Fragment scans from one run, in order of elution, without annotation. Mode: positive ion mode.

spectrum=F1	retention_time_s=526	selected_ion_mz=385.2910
n | m/e | RelativeIntensity
1 | 297.276 | 0.18
2 | 298.279 | 0.04
3 | 385.291 | 1.00

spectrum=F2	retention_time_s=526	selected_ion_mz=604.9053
n | m/e | RelativeIntensity
1 | 124.083 | 0.39
2 | 133.083 | 0.54
3 | 144.076 | 0.33
4 | 166.086 | 0.30
5 | 177.109 | 1.00
6 | 333.185 | 0.30
7 | 377.212 | 0.27

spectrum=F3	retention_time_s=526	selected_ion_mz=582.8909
n | m/e | RelativeIntensity
1 | 133.085 | 1.00
2 | 144.074 | 0.75
3 | 166.088 | 0.56
4 | 177.109 | 0.75
5 | 221.135 | 0.42
6 | 289.159 | 0.61
7 | 333.187 | 0.38
8 | 377.215 | 0.72
9 | 399.269 | 0.29
10 | 413.285 | 0.40

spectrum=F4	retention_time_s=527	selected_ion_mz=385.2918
n | m/e | RelativeIntensity
1 | 297.276 | 0.11
2 | 298.277 | 0.02
3 | 385.291 | 1.00

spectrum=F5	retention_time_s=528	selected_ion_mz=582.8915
n | m/e | RelativeIntensity
1 | 133.085 | 1.00
2 | 144.075 | 0.92
3 | 166.087 | 0.33
4 | 177.109 | 0.67
5 | 210.114 | 0.40
6 | 221.137 | 0.36
7 | 289.162 | 0.30
8 | 333.187 | 0.62
9 | 377.214 | 0.35
10 | 419.220 | 0.34

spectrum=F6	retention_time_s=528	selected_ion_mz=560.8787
n | m/e | RelativeIntensity
1 | 133.085 | 1.00
2 | 134.088 | 0.16
3 | 144.076 | 0.38
4 | 166.087 | 0.27
5 | 177.111 | 0.49
6 | 221.136 | 0.21
7 | 289.163 | 0.30
8 | 333.184 | 0.27
9 | 377.212 | 0.48
10 | 419.218 | 0.18

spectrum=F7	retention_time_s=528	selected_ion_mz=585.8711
n | m/e | RelativeIntensity
1 | 133.083 | 0.11
2 | 144.075 | 0.14
3 | 177.111 | 0.15
4 | 301.204 | 0.07
5 | 385.182 | 0.08
6 | 585.871 | 1.00

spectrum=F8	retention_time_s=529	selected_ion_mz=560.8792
n | m/e | RelativeIntensity
1 | 133.085 | 1.00
2 | 144.077 | 0.71
3 | 155.098 | 0.32
4 | 166.088 | 0.72
5 | 177.109 | 0.63
6 | 188.100 | 0.36
7 | 221.136 | 0.49
8 | 331.171 | 0.33
9 | 333.184 | 0.71
10 | 399.275 | 0.28

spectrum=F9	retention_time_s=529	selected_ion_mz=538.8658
n | m/e | RelativeIntensity
1 | 133.085 | 1.00
2 | 144.075 | 0.74
3 | 166.089 | 0.37
4 | 177.110 | 0.94
5 | 221.138 | 0.35
6 | 283.257 | 0.28
7 | 289.157 | 0.28
8 | 333.184 | 0.71
9 | 375.199 | 0.22
10 | 377.209 | 0.32

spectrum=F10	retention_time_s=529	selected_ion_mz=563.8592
n | m/e | RelativeIntensity
1 | 133.085 | 0.04
2 | 144.076 | 0.03
3 | 166.090 | 0.03
4 | 177.113 | 0.05
5 | 188.106 | 0.03
6 | 282.280 | 0.06
7 | 289.161 | 0.04
8 | 333.186 | 0.04
9 | 561.395 | 0.28
10 | 563.856 | 1.00

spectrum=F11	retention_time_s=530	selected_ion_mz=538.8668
n | m/e | RelativeIntensity
1 | 133.086 | 0.26
2 | 144.076 | 0.13
3 | 166.089 | 0.08
4 | 177.112 | 0.17
5 | 188.098 | 0.07
6 | 215.126 | 0.89
7 | 221.135 | 0.07
8 | 283.261 | 1.00
9 | 333.186 | 0.14
10 | 377.214 | 0.08

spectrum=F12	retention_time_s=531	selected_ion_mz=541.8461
n | m/e | RelativeIntensity
1 | 133.086 | 0.03
2 | 177.110 | 0.03
3 | 215.126 | 0.83
4 | 216.129 | 0.10
5 | 283.261 | 1.00
6 | 284.264 | 0.20
7 | 333.187 | 0.03
8 | 541.845 | 0.40

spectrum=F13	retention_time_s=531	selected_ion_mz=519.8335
n | m/e | RelativeIntensity
1 | 133.086 | 0.08
2 | 144.076 | 0.06
3 | 160.970 | 0.04
4 | 162.985 | 0.03
5 | 177.110 | 0.06
6 | 289.164 | 0.04
7 | 333.187 | 0.04
8 | 377.214 | 0.03
9 | 517.367 | 0.14
10 | 519.831 | 1.00

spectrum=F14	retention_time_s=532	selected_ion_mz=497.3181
n | m/e | RelativeIntensity
1 | 133.085 | 0.05
2 | 144.075 | 0.04
3 | 166.087 | 0.04
4 | 177.112 | 0.06
5 | 221.137 | 0.03
6 | 289.159 | 0.03
7 | 333.185 | 0.03
8 | 377.214 | 0.04
9 | 494.809 | 0.03
10 | 497.318 | 1.00

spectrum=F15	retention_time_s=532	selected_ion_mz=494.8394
n | m/e | RelativeIntensity
1 | 133.086 | 0.75
2 | 144.077 | 0.45
3 | 166.089 | 0.52
4 | 177.110 | 1.00
5 | 188.101 | 0.24
6 | 221.137 | 0.19
7 | 289.160 | 0.37
8 | 333.185 | 0.41
9 | 375.195 | 0.25
10 | 377.211 | 0.32

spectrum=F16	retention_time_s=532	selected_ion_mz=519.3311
n | m/e | RelativeIntensity
1 | 133.087 | 0.06
2 | 144.074 | 0.05
3 | 162.988 | 0.05
4 | 177.112 | 0.06
5 | 359.206 | 0.04
6 | 375.202 | 0.04
7 | 377.212 | 0.04
8 | 516.831 | 0.04
9 | 517.367 | 0.13
10 | 519.330 | 1.00

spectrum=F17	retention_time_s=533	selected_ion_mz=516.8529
n | m/e | RelativeIntensity
1 | 133.085 | 1.00
2 | 166.089 | 0.29
3 | 177.110 | 0.89
4 | 188.100 | 0.31
5 | 221.134 | 0.40
6 | 283.262 | 0.30
7 | 289.161 | 0.37
8 | 333.185 | 0.45
9 | 375.194 | 0.29
10 | 377.208 | 0.46

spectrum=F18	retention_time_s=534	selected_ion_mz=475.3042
n | m/e | RelativeIntensity
1 | 133.085 | 0.05
2 | 144.073 | 0.03
3 | 177.110 | 0.06
4 | 221.136 | 0.03
5 | 289.157 | 0.03
6 | 333.187 | 0.05
7 | 377.212 | 0.03
8 | 472.296 | 0.03
9 | 473.344 | 0.07
10 | 475.303 | 1.00

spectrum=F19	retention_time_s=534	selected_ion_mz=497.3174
n | m/e | RelativeIntensity
1 | 133.085 | 0.10
2 | 144.075 | 0.05
3 | 177.110 | 0.04
4 | 188.099 | 0.02
5 | 289.156 | 0.05
6 | 333.185 | 0.05
7 | 377.208 | 0.03
8 | 481.256 | 0.03
9 | 494.811 | 0.04
10 | 497.316 | 1.00

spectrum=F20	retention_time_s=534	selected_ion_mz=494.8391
n | m/e | RelativeIntensity
1 | 133.085 | 1.00
2 | 144.075 | 0.73
3 | 166.088 | 0.27
4 | 177.110 | 0.63
5 | 289.159 | 0.50
6 | 333.185 | 0.63
7 | 377.211 | 0.69
8 | 419.219 | 0.29
9 | 421.246 | 0.25
10 | 481.259 | 0.26

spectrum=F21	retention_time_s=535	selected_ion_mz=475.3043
n | m/e | RelativeIntensity
1 | 133.084 | 0.07
2 | 144.074 | 0.04
3 | 177.111 | 0.06
4 | 289.162 | 0.04
5 | 333.187 | 0.05
6 | 377.214 | 0.04
7 | 472.296 | 0.04
8 | 472.801 | 0.05
9 | 473.340 | 0.10
10 | 475.303 | 1.00

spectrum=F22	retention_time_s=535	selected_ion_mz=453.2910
n | m/e | RelativeIntensity
1 | 133.085 | 0.05
2 | 144.076 | 0.03
3 | 177.109 | 0.04
4 | 333.185 | 0.02
5 | 334.185 | 0.03
6 | 399.270 | 0.02
7 | 450.281 | 0.04
8 | 450.783 | 0.05
9 | 451.286 | 0.04
10 | 453.291 | 1.00

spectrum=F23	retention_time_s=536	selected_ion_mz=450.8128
n | m/e | RelativeIntensity
1 | 133.085 | 0.78
2 | 166.090 | 0.39
3 | 177.110 | 1.00
4 | 221.140 | 0.52
5 | 251.078 | 0.34
6 | 289.159 | 0.45
7 | 333.185 | 0.72
8 | 375.195 | 0.41
9 | 377.215 | 0.93
10 | 437.226 | 0.52

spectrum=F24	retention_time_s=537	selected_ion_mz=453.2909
n | m/e | RelativeIntensity
1 | 133.082 | 0.12
2 | 144.074 | 0.07
3 | 177.111 | 0.14
4 | 333.187 | 0.10
5 | 337.305 | 0.07
6 | 437.237 | 0.06
7 | 450.289 | 0.06
8 | 450.783 | 0.06
9 | 451.273 | 0.06
10 | 453.289 | 1.00

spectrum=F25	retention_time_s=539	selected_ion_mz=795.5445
n | m/e | RelativeIntensity
1 | 133.085 | 0.02
2 | 795.543 | 1.00

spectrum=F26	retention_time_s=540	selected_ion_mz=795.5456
n | m/e | RelativeIntensity
1 | 177.115 | 0.03
2 | 795.545 | 1.00

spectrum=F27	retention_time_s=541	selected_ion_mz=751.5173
n | m/e | RelativeIntensity
1 | 177.107 | 0.01
2 | 751.517 | 1.00

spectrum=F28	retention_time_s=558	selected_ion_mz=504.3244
n | m/e | RelativeIntensity
1 | 133.083 | 0.10
2 | 144.076 | 0.05
3 | 177.111 | 0.07
4 | 289.159 | 0.07
5 | 333.186 | 0.07
6 | 377.209 | 0.11
7 | 419.217 | 0.05
8 | 501.369 | 0.08
9 | 502.378 | 0.07
10 | 504.324 | 1.00

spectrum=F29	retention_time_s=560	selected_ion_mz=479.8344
n | m/e | RelativeIntensity
1 | 133.085 | 1.00
2 | 144.074 | 0.45
3 | 166.088 | 0.25
4 | 177.111 | 0.78
5 | 283.172 | 0.34
6 | 333.186 | 0.33
7 | 375.194 | 0.35
8 | 377.209 | 0.56
9 | 413.281 | 0.25
10 | 419.222 | 0.28

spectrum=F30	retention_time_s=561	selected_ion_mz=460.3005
n | m/e | RelativeIntensity
1 | 144.074 | 0.04
2 | 289.154 | 0.07
3 | 333.188 | 0.05
4 | 377.211 | 0.09
5 | 437.229 | 0.04
6 | 457.296 | 0.05
7 | 457.792 | 0.10
8 | 458.282 | 0.04
9 | 460.297 | 1.00

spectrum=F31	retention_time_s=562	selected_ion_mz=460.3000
n | m/e | RelativeIntensity
1 | 133.083 | 0.07
2 | 333.187 | 0.07
3 | 377.217 | 0.04
4 | 399.266 | 0.05
5 | 421.236 | 0.04
6 | 457.285 | 0.07
7 | 457.791 | 0.06
8 | 460.298 | 1.00

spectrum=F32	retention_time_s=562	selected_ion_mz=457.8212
n | m/e | RelativeIntensity
1 | 133.084 | 0.44
2 | 166.090 | 0.41
3 | 177.110 | 0.70
4 | 333.182 | 1.00
5 | 377.211 | 0.36
6 | 437.232 | 0.48
7 | 438.231 | 0.30
8 | 456.301 | 0.37

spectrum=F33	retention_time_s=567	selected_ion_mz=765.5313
n | m/e | RelativeIntensity
1 | 765.532 | 1.00

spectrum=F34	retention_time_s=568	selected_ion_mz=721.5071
n | m/e | RelativeIntensity
1 | 721.506 | 1.00

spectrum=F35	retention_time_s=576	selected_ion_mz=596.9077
n | m/e | RelativeIntensity
1 | 133.086 | 1.00
2 | 144.078 | 0.61
3 | 166.087 | 0.27
4 | 177.108 | 0.83
5 | 221.134 | 0.26
6 | 331.169 | 0.26
7 | 333.185 | 0.32
8 | 377.211 | 0.44
9 | 421.239 | 0.24

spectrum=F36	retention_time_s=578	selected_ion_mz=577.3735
n | m/e | RelativeIntensity
1 | 133.086 | 0.05
2 | 144.076 | 0.07
3 | 177.112 | 0.06
4 | 289.163 | 0.05
5 | 333.186 | 0.07
6 | 377.215 | 0.08
7 | 463.250 | 0.03
8 | 569.311 | 0.08
9 | 575.410 | 0.11
10 | 577.372 | 1.00

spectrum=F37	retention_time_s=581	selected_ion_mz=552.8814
n | m/e | RelativeIntensity
1 | 133.087 | 0.94
2 | 144.075 | 1.00
3 | 177.112 | 0.48
4 | 199.129 | 0.42
5 | 309.274 | 0.56
6 | 375.193 | 0.31

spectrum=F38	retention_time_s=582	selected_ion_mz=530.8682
n | m/e | RelativeIntensity
1 | 133.085 | 1.00
2 | 144.075 | 0.61
3 | 166.087 | 0.80
4 | 177.107 | 0.60
5 | 188.101 | 0.30
6 | 289.154 | 0.36
7 | 333.186 | 0.33
8 | 377.211 | 0.43
9 | 481.263 | 0.34
10 | 529.366 | 0.32

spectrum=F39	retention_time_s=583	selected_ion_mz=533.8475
n | m/e | RelativeIntensity
1 | 144.076 | 0.13
2 | 531.383 | 0.13
3 | 533.847 | 1.00

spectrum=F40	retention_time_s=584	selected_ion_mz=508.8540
n | m/e | RelativeIntensity
1 | 133.086 | 0.72
2 | 144.074 | 0.60
3 | 146.093 | 0.31
4 | 177.108 | 0.84
5 | 331.165 | 0.36
6 | 333.184 | 0.49
7 | 375.188 | 0.45
8 | 377.213 | 1.00
9 | 419.221 | 0.33
10 | 427.326 | 0.35

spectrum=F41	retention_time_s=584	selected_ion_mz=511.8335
n | m/e | RelativeIntensity
1 | 133.085 | 0.20
2 | 144.077 | 0.12
3 | 166.091 | 0.13
4 | 177.109 | 0.11
5 | 333.180 | 0.08
6 | 397.268 | 0.09
7 | 511.830 | 1.00

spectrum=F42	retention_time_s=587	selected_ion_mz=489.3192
n | m/e | RelativeIntensity
1 | 369.295 | 0.44
2 | 413.316 | 0.21
3 | 456.313 | 0.18
4 | 457.351 | 0.20
5 | 464.830 | 0.28
6 | 465.329 | 0.14
7 | 467.303 | 0.51
8 | 467.808 | 0.15
9 | 486.841 | 0.22
10 | 489.317 | 1.00

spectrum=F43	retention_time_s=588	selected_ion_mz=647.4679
n | m/e | RelativeIntensity
1 | 645.433 | 0.02
2 | 647.468 | 1.00

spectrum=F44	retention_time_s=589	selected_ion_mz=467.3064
n | m/e | RelativeIntensity
1 | 144.073 | 0.13
2 | 177.108 | 0.07
3 | 437.231 | 0.09
4 | 467.304 | 1.00

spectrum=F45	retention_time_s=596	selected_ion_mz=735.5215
n | m/e | RelativeIntensity
1 | 735.521 | 1.00
2 | 735.634 | 0.01

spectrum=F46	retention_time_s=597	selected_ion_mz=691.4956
n | m/e | RelativeIntensity
1 | 691.496 | 1.00

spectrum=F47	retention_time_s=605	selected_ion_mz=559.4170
n | m/e | RelativeIntensity
1 | 559.418 | 1.00
2 | 559.854 | 0.01

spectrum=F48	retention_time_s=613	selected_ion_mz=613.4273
n | m/e | RelativeIntensity
1 | 311.286 | 0.04
2 | 613.427 | 1.00

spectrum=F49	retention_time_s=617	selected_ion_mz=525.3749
n | m/e | RelativeIntensity
1 | 133.088 | 0.01
2 | 177.115 | 0.01
3 | 243.120 | 0.05
4 | 244.123 | 0.01
5 | 283.266 | 0.01
6 | 309.275 | 0.01
7 | 311.283 | 0.01
8 | 441.353 | 0.01
9 | 442.357 | 0.02
10 | 525.377 | 1.00

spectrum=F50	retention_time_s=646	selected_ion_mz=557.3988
n | m/e | RelativeIntensity
1 | 555.419 | 0.20
2 | 557.402 | 1.00

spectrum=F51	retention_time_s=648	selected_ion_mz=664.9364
n | m/e | RelativeIntensity
1 | 133.084 | 0.07
2 | 144.073 | 0.11
3 | 166.089 | 0.08
4 | 177.114 | 0.10
5 | 664.938 | 1.00

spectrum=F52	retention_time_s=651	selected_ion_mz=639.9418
n | m/e | RelativeIntensity
1 | 133.084 | 1.00
2 | 144.075 | 0.90
3 | 177.112 | 0.59
4 | 188.098 | 0.44
5 | 333.185 | 0.71
6 | 421.233 | 0.38
7 | 529.372 | 0.37

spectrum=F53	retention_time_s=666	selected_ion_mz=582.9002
n | m/e | RelativeIntensity
1 | 582.400 | 1.00
2 | 582.900 | 0.80
3 | 583.400 | 0.46

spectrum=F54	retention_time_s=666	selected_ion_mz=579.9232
n | m/e | RelativeIntensity
1 | 115.113 | 0.51
2 | 117.092 | 0.43
3 | 173.151 | 1.00
4 | 175.131 | 0.47

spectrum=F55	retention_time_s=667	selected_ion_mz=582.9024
n | m/e | RelativeIntensity
1 | 582.399 | 1.00
2 | 582.901 | 0.77
3 | 583.401 | 0.20

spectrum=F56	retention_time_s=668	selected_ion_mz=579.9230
n | m/e | RelativeIntensity
1 | 115.114 | 0.44
2 | 173.153 | 1.00
3 | 231.186 | 0.52

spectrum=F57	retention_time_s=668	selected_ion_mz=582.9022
n | m/e | RelativeIntensity
1 | 173.151 | 0.07
2 | 231.194 | 0.06
3 | 582.902 | 1.00

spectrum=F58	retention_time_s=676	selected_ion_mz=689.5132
n | m/e | RelativeIntensity
1 | 687.520 | 0.04
2 | 689.513 | 1.00

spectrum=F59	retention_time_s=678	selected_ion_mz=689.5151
n | m/e | RelativeIntensity
1 | 689.514 | 1.00

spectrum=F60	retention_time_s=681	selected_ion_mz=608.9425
n | m/e | RelativeIntensity
1 | 115.112 | 0.40
2 | 173.150 | 1.00
3 | 231.193 | 0.32
4 | 371.239 | 0.38
5 | 372.237 | 0.24
6 | 427.303 | 0.26

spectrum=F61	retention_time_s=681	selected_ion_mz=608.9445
n | m/e | RelativeIntensity
1 | 115.110 | 0.25
2 | 117.091 | 0.39
3 | 173.153 | 1.00
4 | 429.282 | 0.26
5 | 445.313 | 0.17
6 | 601.425 | 0.17

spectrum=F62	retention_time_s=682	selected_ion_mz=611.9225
n | m/e | RelativeIntensity
1 | 115.112 | 0.03
2 | 173.153 | 0.03
3 | 185.132 | 0.02
4 | 311.220 | 0.03
5 | 429.280 | 0.03
6 | 611.924 | 1.00

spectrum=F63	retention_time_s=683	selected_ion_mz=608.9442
n | m/e | RelativeIntensity
1 | 117.090 | 0.20
2 | 173.152 | 1.00
3 | 175.129 | 0.18
4 | 185.134 | 0.18
5 | 231.193 | 0.27
6 | 369.263 | 0.18
7 | 371.237 | 0.31
8 | 387.270 | 0.23
9 | 429.277 | 0.18
10 | 485.329 | 0.18

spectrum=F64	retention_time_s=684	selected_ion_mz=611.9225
n | m/e | RelativeIntensity
1 | 173.150 | 0.07
2 | 387.267 | 0.03
3 | 611.922 | 1.00

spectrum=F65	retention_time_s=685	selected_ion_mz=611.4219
n | m/e | RelativeIntensity
1 | 115.112 | 0.03
2 | 173.151 | 0.08
3 | 311.218 | 0.03
4 | 611.422 | 1.00

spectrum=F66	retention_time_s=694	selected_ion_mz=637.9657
n | m/e | RelativeIntensity
1 | 115.116 | 0.25
2 | 173.152 | 1.00
3 | 185.133 | 0.23

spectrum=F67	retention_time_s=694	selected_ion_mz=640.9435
n | m/e | RelativeIntensity
1 | 115.110 | 0.06
2 | 173.150 | 0.07
3 | 174.156 | 0.06
4 | 429.279 | 0.06
5 | 640.942 | 1.00

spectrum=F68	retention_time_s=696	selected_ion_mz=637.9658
n | m/e | RelativeIntensity
1 | 115.112 | 0.41
2 | 117.092 | 0.29
3 | 173.152 | 1.00
4 | 214.150 | 0.24
5 | 231.194 | 0.38
6 | 255.154 | 0.23
7 | 371.230 | 0.30
8 | 429.282 | 0.31
9 | 487.322 | 0.24
10 | 635.483 | 0.25

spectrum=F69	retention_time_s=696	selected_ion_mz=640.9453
n | m/e | RelativeIntensity
1 | 117.088 | 0.03
2 | 173.152 | 0.15
3 | 231.187 | 0.04
4 | 369.264 | 0.03
5 | 640.945 | 1.00

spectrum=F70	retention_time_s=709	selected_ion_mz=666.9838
n | m/e | RelativeIntensity
1 | 173.151 | 0.45
2 | 231.190 | 1.00
3 | 659.458 | 0.46

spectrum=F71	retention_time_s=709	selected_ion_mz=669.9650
n | m/e | RelativeIntensity
1 | 185.131 | 0.06
2 | 669.965 | 1.00

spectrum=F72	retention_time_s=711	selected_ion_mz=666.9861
n | m/e | RelativeIntensity
1 | 115.112 | 0.33
2 | 117.089 | 0.22
3 | 173.149 | 1.00
4 | 175.131 | 0.20
5 | 214.151 | 0.16
6 | 231.193 | 0.50
7 | 233.172 | 0.24
8 | 371.234 | 0.18
9 | 485.343 | 0.18

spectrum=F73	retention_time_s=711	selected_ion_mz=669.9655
n | m/e | RelativeIntensity
1 | 117.093 | 0.02
2 | 173.152 | 0.10
3 | 185.132 | 0.03
4 | 231.196 | 0.05
5 | 543.391 | 0.03
6 | 669.966 | 1.00

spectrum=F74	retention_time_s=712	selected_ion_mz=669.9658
n | m/e | RelativeIntensity
1 | 115.110 | 0.05
2 | 173.150 | 0.08
3 | 174.153 | 0.06
4 | 185.129 | 0.03
5 | 231.199 | 0.03
6 | 429.280 | 0.03
7 | 445.314 | 0.02
8 | 669.964 | 1.00

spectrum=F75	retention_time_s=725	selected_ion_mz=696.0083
n | m/e | RelativeIntensity
1 | 115.114 | 0.24
2 | 173.151 | 1.00
3 | 175.130 | 0.36
4 | 371.229 | 0.24
5 | 429.277 | 0.29
6 | 487.320 | 0.25

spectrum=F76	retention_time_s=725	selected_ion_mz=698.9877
n | m/e | RelativeIntensity
1 | 115.110 | 0.06
2 | 173.152 | 0.14
3 | 231.194 | 0.07
4 | 698.984 | 1.00

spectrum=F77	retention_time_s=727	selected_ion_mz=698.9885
n | m/e | RelativeIntensity
1 | 173.153 | 0.09
2 | 174.154 | 0.04
3 | 185.132 | 0.05
4 | 311.212 | 0.04
5 | 313.194 | 0.03
6 | 698.987 | 1.00

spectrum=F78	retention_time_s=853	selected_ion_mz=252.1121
n | m/e | RelativeIntensity
1 | 133.088 | 0.10
2 | 134.096 | 0.19
3 | 144.079 | 0.08
4 | 145.086 | 0.08
5 | 146.096 | 0.14
6 | 158.096 | 0.12
7 | 160.111 | 0.14
8 | 176.141 | 1.00
9 | 177.144 | 0.12
10 | 252.112 | 0.73

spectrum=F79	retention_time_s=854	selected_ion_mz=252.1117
n | m/e | RelativeIntensity
1 | 131.070 | 0.08
2 | 133.087 | 0.18
3 | 134.095 | 0.22
4 | 144.081 | 0.08
5 | 146.095 | 0.16
6 | 148.108 | 0.08
7 | 160.109 | 0.15
8 | 176.141 | 1.00
9 | 177.144 | 0.15
10 | 252.112 | 0.55

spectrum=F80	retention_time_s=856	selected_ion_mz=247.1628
n | m/e | RelativeIntensity
1 | 107.060 | 0.10
2 | 124.086 | 1.00
3 | 125.090 | 0.08
4 | 148.084 | 0.39
5 | 149.086 | 0.05
6 | 165.111 | 0.11
7 | 189.112 | 0.03

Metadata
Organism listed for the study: Homo sapiens
Acquired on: maXis
Material: child mattress dust
Health: no asthma
Title: Mattress Dust
Keywords: asthma
